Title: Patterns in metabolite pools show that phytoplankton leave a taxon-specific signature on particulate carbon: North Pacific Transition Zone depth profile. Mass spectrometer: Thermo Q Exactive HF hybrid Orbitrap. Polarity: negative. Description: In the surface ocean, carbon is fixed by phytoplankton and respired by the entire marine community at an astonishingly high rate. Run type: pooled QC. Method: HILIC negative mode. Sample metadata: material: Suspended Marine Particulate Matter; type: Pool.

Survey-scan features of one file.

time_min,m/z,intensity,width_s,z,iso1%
0.08,83.024,1.7e7,3,-,-
0.08,68.013,1.1e7,3,-,-
0.08,61.987,9.2e6,4,-,-
0.08,109.040,7.8e6,3,-,-
0.08,122.035,5.2e6,3,-,-
0.08,98.024,4.6e6,4,-,-
0.08,95.024,4.0e6,3,-,-
0.08,136.051,3.8e6,3,-,-
0.08,82.029,3.5e6,3,-,-
0.08,96.008,3.0e6,4,-,-
0.08,111.019,3.0e6,3,-,-
0.08,86.024,2.8e6,4,-,-
0.08,99.019,2.8e6,3,-,-
0.08,145.051,2.2e6,3,-,-
0.08,74.024,2.2e6,3,-,-
0.08,75.008,2.1e6,4,-,-
0.08,100.003,1.8e6,4,-,-
0.08,84.008,1.6e6,3,-,-
0.08,114.019,1.6e6,4,-,-
0.08,131.036,1.2e6,4,-,-
0.08,72.008,1.1e6,4,-,-
0.08,88.003,5.9e5,6,-,-
0.08,101.035,5.8e5,5,-,-
0.08,159.067,5.6e5,4,-,-
0.08,100.039,5.4e5,4,-,-
0.08,157.051,5.1e5,4,-,-
0.10,60.008,2.5e7,3,-,-
0.10,116.928,8.0e6,4,-,-
0.10,96.969,3.9e6,4,-,-
0.10,283.265,3.5e6,4,1,21
0.10,255.233,3.4e6,4,1,15
0.10,135.944,2.6e6,9,-,-
0.10,88.987,1.4e6,4,-,-
0.10,85.028,1.2e6,4,-,-
0.10,137.940,8.2e5,21,-,-
0.11,90.970,1.5e6,4,-,-
0.11,61.001,1.3e6,6,-,-
0.11,99.925,5.9e5,6,-,-
0.13,60.983,1.1e6,9,-,-
0.13,60.967,7.5e5,21,-,-
